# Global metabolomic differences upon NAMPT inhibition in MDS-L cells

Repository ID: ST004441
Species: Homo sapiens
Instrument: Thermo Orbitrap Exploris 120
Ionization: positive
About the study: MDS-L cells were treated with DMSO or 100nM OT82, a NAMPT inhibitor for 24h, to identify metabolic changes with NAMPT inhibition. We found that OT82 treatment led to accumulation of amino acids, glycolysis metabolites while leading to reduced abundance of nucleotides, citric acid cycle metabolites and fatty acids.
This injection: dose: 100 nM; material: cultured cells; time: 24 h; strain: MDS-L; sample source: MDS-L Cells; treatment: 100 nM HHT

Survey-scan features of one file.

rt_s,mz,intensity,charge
115,288.181,4.8e4,-
115,229.141,3.8e5,-
115,882.716,1.1e5,-
115,199.169,1.0e5,-
115,178.991,1.0e5,-
115,454.293,1.0e5,-
115,274.165,8.4e4,-
115,236.957,5.7e4,-
115,128.107,5.7e4,-
115,149.988,4.6e4,-
115,816.608,4.4e4,-
115,155.070,4.1e4,-
115,327.142,3.4e4,-
116,876.318,4.6e5,-
116,876.519,2.9e5,-
116,279.120,1.7e5,-
116,167.999,1.6e5,-
116,239.089,1.6e5,-
116,251.125,1.4e5,-
116,309.227,1.1e5,-
116,167.055,9.6e4,-
116,302.196,8.8e4,-
116,167.107,8.7e4,-
116,149.045,8.3e4,-
116,309.131,7.5e4,-
116,165.091,5.0e4,-
116,217.034,4.0e4,-
116,112.520,4.5e5,-
116,331.209,2.4e5,-
116,114.017,2.0e5,-
116,876.719,1.9e5,-
116,107.070,1.2e5,-
116,882.315,1.0e5,-
116,293.136,1.0e5,-
116,153.993,8.8e4,-
116,184.485,8.4e4,-
116,315.264,6.6e4,-
116,351.142,5.5e4,-
116,285.066,5.1e4,-
116,209.154,4.7e4,-
116,383.168,4.5e4,-
116,172.006,4.3e4,-
116,150.996,4.2e4,-
116,331.248,4.1e4,-
116,100.040,4.0e4,-
116,181.996,3.8e4,-
116,131.974,2.5e5,-
116,174.957,2.1e5,-
116,113.519,1.1e5,-
116,879.717,9.9e4,-
116,181.988,9.4e4,-
116,174.953,9.1e4,-
116,153.091,8.9e4,-
116,281.136,7.9e4,-
116,155.993,7.2e4,-
116,466.329,6.8e4,-
116,224.989,6.7e4,-
116,69.994,5.9e4,-
116,176.952,5.8e4,-
116,177.127,5.0e4,-
116,274.201,4.7e4,-
116,197.117,4.6e4,-
116,101.060,4.3e4,-
116,255.232,4.0e4,-
116,212.164,3.3e5,-
116,141.983,2.7e5,-
116,195.993,2.6e5,-
116,199.094,1.9e5,-
116,875.717,1.8e5,-
116,140.996,1.4e5,-
116,257.136,1.3e5,-
116,269.139,1.1e5,-
116,188.979,5.8e4,-
116,730.600,5.6e4,-
116,143.981,5.2e4,-
116,164.930,4.4e4,-
117,207.018,4.4e5,-
117,158.986,3.6e5,-
117,367.209,1.8e5,1
117,544.340,1.5e5,1
117,252.157,1.5e5,-
117,207.159,1.0e5,-
117,882.916,6.4e4,-
117,133.033,6.1e4,-
117,283.152,6.0e4,-
117,883.118,5.1e4,-
117,427.221,4.5e4,-
117,303.120,1.7e5,-
117,279.156,1.7e5,-
117,211.169,1.3e5,-
117,327.217,1.0e5,-
117,249.110,8.4e4,-
117,120.526,6.7e4,-
117,223.130,5.8e4,-
117,176.954,5.6e4,-
117,193.159,4.2e4,-
117,125.530,4.2e4,-
117,313.237,4.1e4,-
117,179.064,4.1e4,-
117,91.505,4.2e5,-
